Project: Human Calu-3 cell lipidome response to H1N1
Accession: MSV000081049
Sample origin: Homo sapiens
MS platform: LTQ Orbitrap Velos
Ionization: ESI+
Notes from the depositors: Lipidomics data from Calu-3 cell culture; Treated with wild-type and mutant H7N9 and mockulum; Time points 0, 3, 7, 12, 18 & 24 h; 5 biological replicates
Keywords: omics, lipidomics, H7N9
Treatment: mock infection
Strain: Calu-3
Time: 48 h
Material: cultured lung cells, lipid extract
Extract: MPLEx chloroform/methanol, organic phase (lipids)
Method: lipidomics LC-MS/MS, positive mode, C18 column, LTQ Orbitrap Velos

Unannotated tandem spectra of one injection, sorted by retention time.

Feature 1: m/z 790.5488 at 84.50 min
786.3534:90 781.8226:112 778.2914:103 776.1984:57 773.6539:579 772.9882:222 762.1665:75 758.6111:79 747.5825:193 746.5043:65 731.6349:999 730.4678:523 715.9697:100 714.6184:59 702.5562:126 667.7009:67 663.6086:105 656.5178:76 649.5985:239 646.3601:108 635.7469:68 605.6348:113 591.3269:279 588.5515:58 580.8987:74 579.1772:172 554.2924:62 540.2611:126 536.5358:68 506.1863:153 483.7974:63 421.4202:68 397.4251:70 349.3467:62 258.7281:54 184.0349:154

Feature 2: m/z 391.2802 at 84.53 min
374.2491:33 373.3080:60 349.2066:15 333.2916:12 331.0633:26 279.9851:12 279.0616:999 261.0463:237 259.8868:17 166.9563:181 148.9528:867 113.0549:269

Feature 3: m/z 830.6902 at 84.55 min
813.7444:22 812.9967:44 812.1832:25 795.8868:18 772.9966:34 771.6891:24 770.6893:35 748.2889:11 747.1047:15 647.6791:13 602.6064:21 592.5824:11 579.1301:14 574.4943:22 573.5535:15 545.7250:23 365.1979:12 184.9240:17 184.0328:999

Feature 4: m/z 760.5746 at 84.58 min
743.5447:66 742.6071:94 741.6515:14 725.5525:13 724.6448:12 707.2128:10 702.7290:47 701.4829:29 700.4026:35 699.0479:12 680.3534:12 675.1237:22 661.5238:10 619.6343:34 606.7710:11 547.3519:74 505.1867:38 504.2809:26 503.1917:17 496.5062:16 478.2806:13 430.2662:19 429.1558:14 392.3753:12 283.0542:28 282.0126:13 281.0052:27 184.8888:13 183.9982:999

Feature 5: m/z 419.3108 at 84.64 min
407.4726:38 401.2120:68 361.1677:78 360.8352:302 359.0411:79 318.9622:109 275.9692:95 224.9712:60 223.9708:53 206.9649:52 149.0214:999 140.9809:42 135.0786:213 132.8545:42 117.0697:55 115.0956:40 109.0991:72

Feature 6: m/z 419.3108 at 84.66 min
410.6834:27 402.2637:185 401.3657:385 399.2996:21 387.2997:20 384.2362:31 383.1912:30 377.3020:31 376.6641:16 375.6865:25 373.3567:60 363.2190:16 362.3720:17 361.2162:103 360.1159:20 359.0889:149 357.1103:29 341.2742:29 334.2677:35 331.1848:16 327.2279:28 325.1101:16 317.1147:24 304.2058:15 293.1538:494 291.2408:27 289.1440:37 275.1027:999 263.2025:17 261.0768:18 251.2498:17 237.2105:19 149.0150:166 135.1739:23 127.0580:628 113.1299:25

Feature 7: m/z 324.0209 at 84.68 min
311.9705:18 307.2807:74 296.1513:25 292.3067:14 282.2289:53 280.0990:20 279.3199:18 278.1169:32 277.3040:25 266.0133:81 265.0179:500 263.9407:999 239.1898:19 227.2248:23 225.7743:19 222.1401:16 217.9370:12 211.9259:27 209.1313:14 192.0363:28 180.0805:15 178.1843:16 135.1322:14

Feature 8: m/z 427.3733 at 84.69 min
409.3132:28 409.1054:25 379.7052:18 367.2106:22 366.7346:21 353.1821:42 324.3195:22 312.9199:65 301.1456:20 300.9486:45 285.3294:21 269.2081:69 268.0149:17 234.1098:28 224.9729:23 207.9586:19 203.1254:44 187.1427:20 185.1150:101 170.1073:19 147.0629:58 137.1310:23 137.0579:19 135.1143:19 129.0531:680 121.0263:27 111.0428:999 109.0999:23 104.9914:24 101.0587:445 100.9701:18 97.1000:21

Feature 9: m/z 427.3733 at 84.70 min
410.3216:74 409.3568:150 391.3064:18 383.4420:15 381.3367:11 369.2122:30 368.0983:15 367.1736:111 353.3073:14 342.1444:11 315.2102:55 287.1899:195 269.9958:15 269.1432:999 202.9903:10 185.1578:26 141.1484:17 128.9776:158 111.0591:41

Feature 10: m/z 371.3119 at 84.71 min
353.3003:43 329.0795:86 310.9993:48 310.2786:34 285.9028:147 285.0061:211 268.9472:97 268.2600:144 224.9764:42 222.9713:38 205.9654:71 195.0333:939 147.0626:77 145.1390:31 133.0843:128 129.0529:654 123.0788:37 121.0990:50 118.9827:39 116.9665:422 115.9106:38 111.0426:999 109.0995:74 106.0847:103 104.9909:163 101.0585:479 97.1012:53 95.0840:67

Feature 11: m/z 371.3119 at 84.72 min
363.0328:23 362.2276:21 355.0199:320 354.1558:83 353.1656:101 329.0090:29 328.2426:11 313.0992:31 310.8253:58 297.1744:16 288.9756:22 268.2890:49 259.1088:999 241.0855:267 239.1742:14 177.1285:14 146.9964:249 128.9581:185 111.0093:37

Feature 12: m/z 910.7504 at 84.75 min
901.8743:90 894.1272:191 893.4089:597 892.4659:327 876.2064:122 874.4397:76 865.3521:81 852.5649:639 851.7443:997 850.7061:999 848.8254:77 847.7072:427 839.8787:68 835.8252:76 830.3636:225 825.6355:485 822.0326:90 812.5710:191 769.8446:95 749.4905:133 748.5547:83 738.5598:142 727.6754:70 702.8016:77 668.8871:99 654.4349:90 628.6113:227 628.0007:118 626.8123:173 625.5138:152 608.3091:82 607.4769:106 601.5433:76 599.6166:121 450.5259:74 184.0703:649

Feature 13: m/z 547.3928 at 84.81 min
538.4742:24 537.6996:12 530.4226:449 529.5029:190 528.5100:41 512.3454:13 511.3388:15 504.4468:14 503.3281:19 489.2563:69 488.1310:32 487.2413:82 463.2639:16 459.3864:13 448.4574:15 435.9948:16 435.2293:684 427.0965:11 418.3756:11 417.1311:94 409.3231:17 407.2543:11 404.2091:15 391.1051:12 387.3259:10 383.7704:10 379.1912:13 374.3077:11 361.1813:18 353.1660:13 325.2827:15 323.1456:165 311.1842:13 306.2320:21 305.0878:999 193.0953:22

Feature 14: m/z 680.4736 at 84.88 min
671.2208:62 665.1141:92 663.4863:643 662.5316:999 661.7165:89 645.7373:70 642.1704:115 634.6092:115 632.3795:56 624.4789:642 623.1340:100 622.1890:192 621.3997:100 620.4551:173 619.7728:173 617.1467:56 608.2936:81 603.4451:74 595.4237:201 584.3834:75 583.3011:88 578.0710:79 568.4061:110 530.2231:80 518.4722:79 479.4357:83 471.8392:72 424.2978:75 414.3346:55 397.2654:79 342.1730:72 311.1434:62 307.1049:73 299.0664:56 253.1095:80 221.2216:57

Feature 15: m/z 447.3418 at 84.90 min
439.0395:22 438.3804:11 430.2342:76 429.1656:269 411.3199:14 405.0817:16 403.1252:23 402.2788:22 391.4060:19 389.9601:10 389.1595:34 387.2086:49 377.1084:11 375.0487:12 365.1051:10 362.1227:16 361.3810:14 349.3616:11 348.2664:11 319.1959:12 309.2501:12 307.1614:368 289.0959:999 287.7222:24 281.2846:11 279.2215:10 268.1410:27 149.0281:62 141.0658:513 139.0615:12 99.1264:110

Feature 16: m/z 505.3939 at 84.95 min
497.4597:130 496.7087:278 489.1329:108 488.3916:729 487.4389:999 470.4498:60 469.4034:41 466.8441:36 464.2441:35 463.2343:51 457.3140:35 447.2501:335 446.2480:153 445.2706:294 443.8107:38 435.4114:32 432.3102:61 431.2115:33 429.3467:40 427.3248:53 421.2392:50 420.1829:93 417.2850:109 411.4038:55 409.0258:49 395.2054:32 391.2383:44 379.2503:63 377.3271:51 361.4287:41 359.2117:33 349.0105:31 347.7364:38 329.2355:43 311.2479:30 227.1767:35

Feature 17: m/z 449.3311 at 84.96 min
440.3411:84 433.2888:129 432.4239:252 431.3699:999 417.3543:47 408.0856:70 407.3312:134 406.3678:81 405.4757:154 403.3877:68 392.0419:61 391.0280:437 389.1805:560 373.1779:46 372.1049:53 369.1203:91 364.8197:40 349.0532:65 321.3042:67 319.1808:89 309.1373:50 304.8169:60 303.2944:68 291.1842:199 290.2003:150 277.1823:56 237.1053:54 221.2627:38 219.1423:36 213.0626:38 211.1526:37 179.0894:99 165.9920:43 162.0786:48 143.1699:45 141.0629:77

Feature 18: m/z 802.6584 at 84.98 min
800.3341:20 793.6079:35 785.7484:14 785.1274:15 784.2327:68 759.8063:28 755.8534:14 742.6736:29 741.4093:44 716.9369:30 715.5961:12 714.5569:18 706.5964:12 685.4805:14 684.7855:19 674.3727:12 668.5151:22 661.6506:21 658.6500:39 634.5205:17 629.3665:15 619.8179:26 617.3555:21 602.6947:16 579.7031:18 574.4824:13 562.6415:11 560.6235:33 546.4423:43 545.4462:32 517.3638:31 505.5107:42 500.1438:13 450.4615:12 408.4507:10 183.9950:999

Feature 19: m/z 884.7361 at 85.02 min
867.5605:51 866.5731:93 863.0658:10 845.6622:20 826.5864:46 825.6176:37 824.7355:88 823.5731:19 822.4323:22 820.5220:11 799.6775:49 797.8265:16 764.8253:13 755.4818:13 716.4764:18 698.3029:35 697.2540:15 687.8812:23 629.5490:24 628.5270:47 627.7387:20 626.5908:15 620.6641:28 618.6000:47 616.6182:26 602.4987:39 600.5228:25 592.4930:28 538.6928:12 510.4550:15 508.5086:13 504.5182:12 184.0169:999

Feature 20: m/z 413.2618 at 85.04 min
413.2667:999 403.4194:7 397.3565:6 396.2712:31 395.2551:76 394.3226:15 385.1623:9 383.2716:7 380.7926:6 377.1674:13 371.1375:32 369.2485:13 357.3962:9 356.3108:6 355.1352:26 354.2661:9 353.1066:56 339.2523:8 328.2997:10 325.3917:26 313.0530:26 307.2763:6 306.3488:7 301.1312:499 287.2025:6 281.1636:11 270.3065:6 269.1592:11 261.0653:6 255.1419:22 251.1166:11 227.0169:13 213.0491:8 188.8692:23 171.0173:26 153.1812:8

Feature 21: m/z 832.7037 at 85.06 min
823.6458:44 815.6689:61 814.5741:97 804.1559:22 787.7009:20 775.4873:21 774.7190:24 773.5498:23 759.4731:16 747.6587:29 745.6505:81 732.7808:26 713.5950:13 709.6335:13 708.8575:16 704.5680:22 701.8796:16 698.1956:15 649.6756:21 638.2877:18 613.5615:21 594.5187:55 576.6005:31 568.6104:15 552.5460:14 549.1506:16 531.3599:13 498.9586:14 491.9100:13 489.0015:15 478.2809:28 471.4186:16 423.2571:14 355.0041:46 184.9257:50 184.0339:999

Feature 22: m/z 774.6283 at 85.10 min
757.5338:67 756.7303:123 751.4827:32 743.0721:23 731.3843:210 719.5031:37 714.5682:54 690.6404:39 687.9059:18 684.6526:45 682.8073:38 678.3253:17 672.5811:15 669.7133:22 665.4913:17 660.8722:29 650.5431:31 645.2850:29 615.6650:23 600.3508:17 587.5895:15 580.0245:18 578.0009:24 566.4799:27 547.3917:17 518.4545:15 509.5217:36 490.5585:35 489.6756:18 482.3343:15 481.3977:46 463.4135:19 450.4071:40 448.4487:24 253.9576:16 184.0660:999

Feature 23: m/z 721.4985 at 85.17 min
704.5381:154 703.4047:373 690.7792:60 686.3944:39 685.3234:40 677.1403:31 663.2721:73 662.1761:64 661.2230:161 659.9534:39 658.3896:45 657.6857:24 648.1199:46 645.4777:24 636.1770:73 633.6219:24 617.1663:23 614.5848:54 595.4172:83 594.4811:30 580.6617:72 575.3940:24 568.3818:22 549.2374:27 521.3334:28 505.4566:45 483.4147:32 469.1215:26 465.0518:91 437.1846:30 429.0068:22 401.2223:33 397.0906:24 307.0604:21 184.9872:82 183.9930:999

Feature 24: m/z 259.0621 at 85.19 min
259.0635:42 244.1975:37 242.2223:388 241.0844:999 240.2514:70 235.2272:22 230.8918:30 230.2068:60 226.9120:43 223.0125:35 217.0986:221 216.0895:123 215.1127:146 214.2078:103 213.1845:81 211.0681:20 200.0579:60 199.1050:271 190.0034:34 189.0176:51 185.1284:149 183.1656:34 179.1906:43 177.0326:24 171.1882:95 169.0153:38 163.0168:51 159.0796:29 157.1474:63 152.9997:18 147.0379:64 145.1173:36 135.1237:38 121.9005:17 121.0266:75 117.1187:85

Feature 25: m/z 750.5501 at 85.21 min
705.8007:15 643.0298:14 606.2939:14 594.8995:14 568.4885:14 550.2094:15 535.3843:19 425.8821:15 400.9912:186 399.9918:90 398.9898:98 387.2796:18 316.8987:141 315.8979:68 314.8983:50 266.2818:25 243.9477:14 204.0678:14 186.0758:51 185.0744:194 184.0707:999 183.9976:15 164.0077:18 159.8389:15 127.9767:12 124.9978:46 123.9201:12 123.0775:14 121.1001:23 119.0844:22 96.1226:13 95.0837:26 93.0687:22 91.0528:25

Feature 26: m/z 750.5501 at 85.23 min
733.6567:178 732.6626:999 731.6245:307 720.2498:100 715.4750:303 714.2146:232 707.6802:359 705.8157:274 694.2001:122 692.9174:438 692.0031:402 691.3281:324 690.2789:356 666.4830:89 665.4086:248 626.4004:121 622.4393:107 617.8021:93 609.7107:141 608.0459:157 602.3297:161 593.5448:102 588.4474:175 564.2649:121 537.4607:186 524.0207:123 522.4177:91 515.5587:136 512.5507:97 492.4095:129 392.3059:129 390.2388:867 387.3826:384 364.2627:500 361.3407:259 183.9988:966

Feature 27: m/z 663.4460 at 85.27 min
607.3828:178 551.3209:666 495.2598:999 439.1975:141

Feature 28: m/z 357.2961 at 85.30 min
357.2951:196 350.9474:44 339.2262:84 335.7876:47 332.9311:88 315.0058:112 314.9217:108 296.9183:149 287.0033:201 286.8900:66 280.0929:55 273.9745:75 272.9141:74 266.9990:77 257.7702:52 224.9768:47 207.9804:46 195.0296:44 141.9728:47 133.0499:54 121.0990:52 115.0377:999 109.1000:103

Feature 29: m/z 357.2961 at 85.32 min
340.3153:239 339.3087:936 321.1664:92 315.2195:77 314.2304:132 313.2983:66 299.1983:247 298.0905:44 297.0106:514 285.2413:119 284.0626:41 282.1071:62 279.2775:72 269.3354:80 265.1662:103 261.1902:47 257.2488:33 255.0931:64 251.0369:35 245.0682:999 243.0912:69 229.1212:48 217.1421:57 215.1293:33 211.0320:47 209.1859:62 200.8737:45 197.1181:61 195.1374:47 189.1010:42 187.1609:48 159.0138:38 154.1147:45 133.1054:115 115.0170:530 113.1409:114

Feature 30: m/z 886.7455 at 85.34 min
876.9838:70 869.6288:331 868.4672:440 854.5635:50 843.5980:42 842.8354:41 827.9501:116 826.3772:228 806.7366:99 802.1119:74 799.5435:73 791.9570:61 786.6171:102 770.3210:70 759.3177:53 747.6005:58 738.9865:44 737.3783:45 679.4469:81 630.4271:61 629.2791:46 604.4142:48 602.4735:159 601.7885:129 587.7292:69 579.4763:52 563.8535:43 545.5756:43 505.2901:49 504.5856:59 492.4308:41 255.1410:43 191.0589:50 186.1413:88 185.1706:208 184.0725:999

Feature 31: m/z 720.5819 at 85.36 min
709.0977:19 703.6742:146 702.6763:179 692.5297:30 688.8750:19 686.1083:26 684.5825:29 678.6990:33 677.8058:29 674.0896:28 666.1926:19 663.1332:30 662.1821:31 660.6168:61 659.9354:26 658.5800:25 648.3257:32 635.0792:41 632.5887:18 618.4781:25 605.6399:26 594.6068:32 580.4546:25 579.6451:121 574.5245:36 557.0739:20 551.4174:20 537.6448:46 525.3490:22 484.2984:22 482.3511:34 464.3203:50 438.2270:28 436.1012:24 185.0993:30 184.0121:999

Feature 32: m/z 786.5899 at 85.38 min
769.4907:62 768.6724:160 767.9771:61 758.6510:16 742.8705:22 730.4742:14 728.4781:63 727.6920:57 727.0106:39 725.7766:14 701.6564:22 698.7610:17 688.6372:21 685.5659:20 684.3722:16 680.2299:24 676.1057:26 671.7404:29 645.6770:34 615.0234:24 518.1628:15 505.4024:21 489.2648:35 488.1633:19 485.3475:16 480.3195:15 474.4806:15 451.2938:20 444.4390:19 439.1863:26 436.4053:16 421.3217:18 396.0271:15 311.2679:24 274.9360:22 183.9637:999

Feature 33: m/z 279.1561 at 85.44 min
261.2166:604 251.8155:12 251.1760:117 236.8253:136 235.1306:77 231.1422:23 225.2585:40 223.1871:67 221.1331:135 219.0844:366 217.1513:146 205.0277:999 195.0744:39 194.0230:18 191.1899:26 177.1221:54 168.9925:22 166.9308:270 164.2138:112 161.1018:71 153.1015:86 149.0826:260 139.0611:33 110.0625:18 105.0873:32

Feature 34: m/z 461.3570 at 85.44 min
461.3623:49 459.1848:156 403.2257:140 266.9800:66 224.9759:237 223.9746:321 222.9738:999 197.0372:65 179.0242:300 161.9981:92 149.0492:53 149.0214:586 137.9987:156 137.1291:71 123.1152:67 109.1005:144 104.9501:51 103.8665:67 95.0845:84

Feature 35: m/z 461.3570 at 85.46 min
459.3555:172 445.2304:92 444.2397:493 443.2852:898 433.3073:115 429.2981:68 420.2782:171 419.3919:107 417.2926:76 416.4745:94 415.2960:156 405.3050:192 404.0914:179 403.2415:999 401.2486:555 400.2623:83 388.1675:61 387.2496:77 383.3553:105 376.2657:95 373.2352:193 365.1976:134 362.2060:78 345.3232:111 338.8987:64 329.1602:163 319.1497:137 307.1623:315 303.1170:303 301.1544:63 289.2118:326 253.1623:124 196.1025:64 193.1996:84 155.1159:119 141.1750:202

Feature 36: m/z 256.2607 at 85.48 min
241.0123:21 239.2007:769 238.1847:999 228.1268:96 221.0334:17 220.2280:214 216.0928:14 214.9299:40 214.0731:309 213.1589:81 212.1900:45 211.1620:31 210.1211:65 198.2140:78 197.1806:46 196.0911:425 184.2182:10 181.0829:30 179.1318:29 171.1472:84 170.1514:41 158.0598:59 156.1836:18 154.1154:14 144.0352:37 140.0345:13 119.0934:18 112.0668:92 111.0884:22 96.9219:10 81.0709:25

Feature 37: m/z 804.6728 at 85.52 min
787.6476:82 786.5682:341 767.7860:43 761.5664:48 759.3447:19 758.4330:28 754.8406:39 747.2384:22 746.2927:75 745.5924:154 744.4924:121 743.2722:57 742.0214:75 732.4257:31 728.6014:29 723.5388:23 678.3568:27 669.3818:19 663.6693:53 637.6821:21 621.7366:38 605.4554:53 600.3765:28 591.3256:117 572.2894:21 566.3566:26 558.6244:31 531.3832:33 522.7802:38 521.4960:30 520.5554:62 505.2988:34 418.3545:38 282.2754:26 185.0208:79 184.0119:999

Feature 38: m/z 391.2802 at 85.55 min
374.3359:19 373.3495:84 330.9098:30 279.8450:14 279.0843:999 277.8124:17 261.2226:188 166.9578:191 148.9329:852 113.0428:277 71.0553:64

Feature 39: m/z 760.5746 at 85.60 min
743.7473:81 742.8837:100 742.1759:36 725.6580:14 724.5730:15 717.3708:18 703.2690:26 702.4977:29 701.3591:40 700.3915:55 687.4672:12 686.7587:15 675.4037:13 674.6005:17 619.7718:29 577.7254:18 561.4092:12 547.4225:66 505.2316:46 504.2119:31 503.3833:17 431.1244:17 430.1240:14 429.4209:13 283.1093:19 282.1122:23 281.1052:37 184.8594:12 184.0050:999 166.0385:12

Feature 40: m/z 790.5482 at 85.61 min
790.5582:52 756.3760:21 731.4832:29 649.5101:49 607.5168:24 493.2664:21 472.7429:18 442.9292:19 214.1117:19 207.9610:26 186.0758:57 185.0751:115 184.0711:999 164.0056:25 153.8809:21 146.9800:36 133.0846:82 128.1055:125 124.9987:32
